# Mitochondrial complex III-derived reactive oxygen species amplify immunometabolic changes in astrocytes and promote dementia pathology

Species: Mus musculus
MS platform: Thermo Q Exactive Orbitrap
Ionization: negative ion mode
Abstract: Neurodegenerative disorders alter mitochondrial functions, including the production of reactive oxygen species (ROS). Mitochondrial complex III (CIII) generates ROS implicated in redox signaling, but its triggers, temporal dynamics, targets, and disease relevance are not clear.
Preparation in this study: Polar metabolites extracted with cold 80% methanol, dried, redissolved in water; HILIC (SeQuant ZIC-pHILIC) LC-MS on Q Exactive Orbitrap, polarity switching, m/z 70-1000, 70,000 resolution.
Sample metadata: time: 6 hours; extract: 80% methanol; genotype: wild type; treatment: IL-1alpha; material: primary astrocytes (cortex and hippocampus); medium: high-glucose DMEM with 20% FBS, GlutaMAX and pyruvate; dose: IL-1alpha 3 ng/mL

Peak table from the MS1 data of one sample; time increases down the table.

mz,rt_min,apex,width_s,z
641.928,15.40,1.6e5,17,1
191.013,15.40,1.2e5,35,-
302.482,15.40,1.0e5,18,-
314.880,15.40,9.0e4,31,-
739.906,15.40,4.6e4,17,-
137.940,15.40,4.2e4,39,-
429.422,15.40,2.9e4,16,-
194.901,15.40,2.7e4,26,-
193.952,15.40,2.7e4,46,-
181.062,15.40,2.5e4,171,-
264.952,15.42,1.1e5,72,-
154.965,15.42,8.8e4,21,-
289.461,15.42,3.5e4,18,-
262.961,15.42,2.7e4,41,-
272.471,15.44,1.4e5,17,-
95.976,15.44,1.1e5,149,-
320.461,15.44,8.8e4,17,2
663.911,15.44,7.8e4,18,-
605.972,15.44,6.3e4,17,-
625.956,15.44,5.2e4,16,-
386.033,15.44,4.4e4,14,-
543.949,15.44,4.2e4,14,-
761.888,15.44,3.7e4,18,-
253.924,15.44,3.3e4,39,-
440.413,15.44,3.2e4,12,-
421.123,15.44,2.8e4,24,-
106.041,15.44,2.6e4,140,-
323.146,15.46,1.4e5,23,1
262.039,15.48,5.2e4,15,-
348.912,15.48,3.3e4,32,-
252.924,15.50,3.0e5,36,-
312.891,15.50,9.1e4,32,-
234.913,15.53,1.5e5,37,-
330.901,15.53,8.3e4,31,-
137.987,15.53,3.7e4,106,-
116.983,15.53,3.5e4,38,-
96.973,15.55,3.2e4,18,-
156.925,15.55,2.5e4,37,-
135.031,15.59,3.2e4,21,-
690.058,15.61,3.0e4,16,-
145.091,15.63,4.7e4,13,-
159.965,15.63,2.7e4,58,-
145.092,15.65,7.0e4,14,-
236.870,15.65,4.4e4,20,-
401.992,15.65,2.4e4,9,-
240.871,15.67,1.1e5,21,-
237.871,15.67,8.6e4,16,-
239.871,15.67,5.1e4,18,-
162.893,15.67,4.5e4,20,-
326.067,15.67,3.3e4,28,-
234.872,15.70,7.4e4,21,-
159.894,15.70,3.3e4,20,-
266.060,15.70,3.2e4,23,-
96.973,15.70,2.7e4,23,-
238.870,15.72,8.6e4,21,-
242.872,15.72,5.2e4,23,-
160.892,15.72,3.7e4,18,-
327.063,15.72,2.5e4,24,-
364.023,15.72,2.4e4,21,-
132.030,15.74,1.0e5,107,-
347.060,15.74,7.3e4,25,-
115.921,15.74,3.4e4,21,-
156.895,15.74,3.2e4,11,-
531.108,15.74,3.2e4,19,-
281.031,15.74,2.9e4,21,-
121.039,15.74,2.7e4,126,-
289.010,15.76,2.9e5,15,2
601.011,15.76,1.4e5,15,1
175.025,15.76,1.0e5,16,-
145.092,15.76,8.4e4,16,-
698.986,15.76,7.3e4,15,-
482.980,15.76,5.4e4,29,-
239.140,15.76,3.8e4,189,-
493.153,15.76,3.4e4,16,-
408.962,15.76,2.8e4,13,-
287.110,15.78,2.9e5,25,1
227.101,15.78,1.7e5,28,-
402.994,15.78,1.6e5,15,-
243.075,15.78,1.5e5,23,-
363.021,15.78,1.2e5,25,-
146.095,15.78,8.6e4,20,-
154.062,15.78,7.5e4,70,-
145.093,15.78,6.9e4,9,-
373.194,15.78,6.8e4,16,-
145.104,15.78,6.2e4,20,-
460.998,15.78,4.8e4,27,-
407.068,15.78,4.2e4,32,-
348.983,15.78,3.3e4,18,-
433.144,15.78,3.1e4,13,-
146.104,15.78,2.8e4,15,-
195.051,15.78,2.5e4,32,-
319.063,15.80,2.0e5,27,1
325.065,15.80,1.6e5,29,-
204.033,15.80,1.4e5,25,-
385.015,15.80,8.6e4,28,-
203.056,15.80,6.9e4,38,-
411.150,15.80,6.2e4,16,-
185.090,15.80,5.8e4,23,-
720.960,15.80,3.9e4,16,-
622.992,15.80,3.6e4,15,-
445.024,15.80,3.4e4,32,-
458.947,15.80,2.8e4,24,-
451.116,15.80,2.6e4,15,-
429.050,15.80,2.5e4,36,-
309.104,15.80,2.5e4,13,-
323.028,15.80,2.5e4,13,-
248.023,15.82,2.6e5,23,1
154.928,15.82,6.9e4,175,-
369.113,15.82,6.3e4,28,-
162.041,15.82,3.3e4,100,-
347.047,15.82,3.1e4,25,-
215.032,15.82,3.0e4,63,-
237.124,15.84,1.1e5,166,-
313.185,15.84,7.2e4,24,-
145.093,15.86,4.2e4,8,-
135.031,15.86,3.8e4,19,-
241.086,15.88,5.8e4,35,-
396.853,15.88,2.4e4,20,-
145.105,15.90,4.0e4,15,-
396.895,15.95,2.6e4,23,-
233.030,16.01,1.1e5,14,-
135.031,16.05,4.3e4,5,-
173.095,16.07,3.4e4,28,-
134.036,16.14,2.7e4,175,-
341.191,16.16,2.6e4,20,-
145.062,16.18,6.4e4,80,-
272.084,16.20,3.3e4,27,-
168.066,16.20,2.4e4,96,-
369.058,16.24,8.6e4,27,-
375.066,16.24,8.2e4,32,-
231.063,16.24,7.0e4,25,-
543.169,16.24,6.0e4,18,-
132.086,16.24,4.0e4,21,-
383.193,16.24,3.9e4,15,-
173.045,16.24,2.8e4,85,-
136.015,16.24,2.4e4,106,-
391.027,16.24,2.4e4,16,-
233.060,16.24,2.4e4,19,-
293.063,16.26,3.3e5,30,-
347.216,16.26,1.6e5,19,1
445.193,16.26,1.2e5,20,1
467.175,16.26,6.5e4,20,-
467.034,16.26,4.4e4,34,-
429.206,16.26,4.1e4,19,-
135.031,16.26,3.5e4,18,-
120.035,16.26,2.9e4,189,-
317.113,16.26,2.6e4,21,-
195.086,16.26,2.4e4,14,-
369.197,16.29,1.6e5,18,-
391.040,16.29,1.5e5,30,-
232.979,16.29,1.1e5,65,-
156.078,16.29,8.5e4,21,-
413.022,16.29,5.3e4,34,-
232.924,16.29,4.6e4,60,-
619.304,16.29,4.5e4,14,-
435.074,16.29,4.3e4,28,-
565.153,16.29,4.1e4,19,-
211.078,16.29,3.6e4,23,-
258.082,16.29,2.8e4,21,-
353.072,16.31,1.2e5,29,1
209.081,16.31,1.0e5,25,-
173.957,16.31,7.0e4,61,-
521.327,16.31,3.8e4,16,-
451.201,16.31,2.8e4,20,-
169.098,16.31,2.8e4,151,-
277.089,16.31,2.6e4,29,-
235.953,16.33,2.3e5,63,-
174.102,16.33,1.3e5,21,-
313.931,16.33,6.1e4,37,-
489.001,16.33,4.0e4,34,-
489.157,16.33,3.8e4,16,-
487.014,16.33,2.6e4,30,-
315.116,16.35,1.7e5,25,1
337.110,16.35,7.0e4,29,-
489.018,16.35,3.5e4,33,-
288.909,16.35,3.3e4,56,-
451.048,16.35,2.8e4,29,-
485.025,16.35,2.7e4,25,-
135.031,16.35,2.7e4,10,-
375.053,16.35,2.6e4,27,-
72.009,16.35,2.6e4,152,-
124.007,16.35,2.5e4,126,-
397.119,16.37,6.4e4,29,-
158.910,16.37,5.4e4,38,-
473.030,16.37,3.4e4,32,-
149.035,16.37,2.8e4,102,-
209.934,16.39,5.0e4,67,-
294.067,16.39,2.7e4,25,-
210.931,16.41,1.8e5,69,-
286.912,16.41,6.0e4,65,-
174.954,16.41,5.4e4,59,-
94.981,16.45,9.9e4,295,-
130.957,16.47,2.8e4,125,-
100.986,16.50,3.6e4,181,-
121.041,16.52,2.9e4,106,-
191.029,16.54,2.4e4,45,-
110.036,16.63,2.5e4,79,-
286.057,16.65,2.7e4,13,-
304.067,16.67,3.1e4,13,-
187.120,16.69,8.9e4,26,-
270.101,16.71,1.0e5,291,-
156.912,16.71,9.0e4,21,-
356.861,16.75,2.7e4,67,-
194.914,16.78,2.5e4,55,-
274.872,16.80,9.5e4,59,-
196.061,16.80,2.4e4,59,-
456.833,16.82,2.9e4,63,-
440.021,16.84,9.7e4,16,-
419.987,16.86,2.3e5,13,1
240.051,16.86,1.9e5,16,-
136.891,16.86,1.6e5,51,-
135.895,16.86,5.8e4,60,-
462.004,16.86,5.2e4,16,-
143.915,16.86,4.2e4,67,-
204.938,16.86,3.7e4,30,-
364.026,16.86,2.5e4,16,-
80.017,16.86,2.4e4,10,-
342.044,16.88,2.2e5,18,1
202.943,16.88,7.8e4,26,-
424.035,16.88,6.9e4,17,-
402.053,16.88,5.1e4,16,-
440.008,16.88,5.1e4,16,-
425.040,16.88,4.3e4,55,-
461.989,16.88,4.0e4,18,-
216.051,16.88,2.6e4,14,-
117.929,16.91,3.1e5,88,-
418.039,16.91,8.2e4,13,-
316.890,16.91,7.0e4,51,-
216.853,16.93,4.8e4,50,-
118.927,16.95,7.6e4,88,-
132.900,16.95,3.0e4,82,-
229.954,16.97,4.9e4,27,-
435.044,16.97,2.6e4,12,-
196.895,16.99,3.3e5,64,-
192.911,16.99,2.1e5,84,-
270.889,16.99,3.4e4,59,-
194.896,16.99,3.1e4,61,-
408.890,17.01,8.0e4,69,-
432.861,17.01,3.6e4,68,-
232.902,17.01,2.4e4,65,-
114.934,17.04,1.3e5,61,-
200.943,17.04,4.1e4,162,-
172.970,17.04,3.2e4,103,-
484.978,17.04,2.8e4,36,-
330.913,17.04,2.6e4,68,-
197.903,17.04,2.4e4,59,-
396.895,17.06,4.3e4,72,-
276.895,17.08,4.5e4,69,-
185.057,17.08,2.6e4,111,-
196.903,17.12,1.6e5,68,-
273.883,17.12,1.3e5,60,-
258.927,17.12,3.1e4,99,-
358.869,17.12,2.4e4,34,-
350.860,17.14,7.0e4,56,-
274.880,17.14,5.4e4,51,-
402.975,17.14,4.1e4,63,-
180.017,17.19,4.4e4,90,-
407.902,17.19,4.2e4,60,-
330.902,17.19,3.0e4,38,-
278.934,17.19,2.6e4,72,-
118.969,17.19,2.4e4,72,-
236.992,17.21,9.8e4,99,1
298.919,17.21,9.6e4,68,-
418.877,17.21,3.9e4,43,-
240.871,17.21,2.6e4,26,-
187.010,17.25,8.7e4,245,-
380.922,17.28,5.0e4,68,-
262.961,17.28,3.2e4,68,-
261.964,17.30,3.4e4,61,-
320.901,17.30,2.6e4,65,-
320.971,17.32,5.1e4,69,-
280.909,17.32,3.0e4,74,-
462.912,17.32,2.5e4,63,-
121.031,17.34,8.2e4,254,-
292.958,17.34,6.0e4,73,-
414.851,17.34,3.4e4,64,-
388.891,17.34,3.1e4,45,-
320.984,17.36,6.9e4,65,-
256.950,17.36,3.4e4,47,-
241.217,17.36,2.4e4,8,-
434.851,17.39,6.0e4,67,-
184.938,17.39,4.1e4,39,-
394.906,17.39,3.3e4,67,-
320.913,17.39,2.6e4,65,-
406.902,17.41,2.0e5,68,-
328.925,17.41,1.7e5,68,-
250.948,17.41,7.2e4,79,-
312.891,17.41,3.2e4,37,-
143.021,17.41,2.7e4,77,-
260.975,17.43,1.7e5,73,-
343.037,17.43,6.4e4,64,1
402.903,17.43,4.4e4,42,-
137.003,17.45,1.5e5,170,-
298.931,17.45,1.1e5,69,-
222.028,17.45,6.0e4,164,-
200.955,17.45,2.5e4,41,-
112.937,17.47,1.5e5,15,-
342.966,17.47,1.2e5,65,1
365.031,17.47,9.9e4,60,-
269.941,17.47,6.4e4,36,-
116.972,17.47,6.3e4,70,-
312.903,17.47,3.9e4,78,-
254.883,17.47,3.5e4,41,-
336.898,17.47,3.1e4,47,-
181.009,17.50,6.9e4,72,-
214.981,17.50,6.3e4,115,-
447.034,17.50,3.8e4,36,-
364.960,17.50,2.9e4,60,-
200.961,17.50,2.5e4,101,-
99.006,17.52,2.5e5,250,-
223.020,17.52,9.0e4,68,-
196.976,17.52,3.1e4,9,-
142.020,17.54,1.1e5,280,-
127.001,17.54,5.7e4,103,-
358.940,17.54,5.1e4,65,-
305.023,17.54,3.0e4,59,-
246.981,17.54,2.6e4,43,-
440.859,17.54,2.5e4,36,-
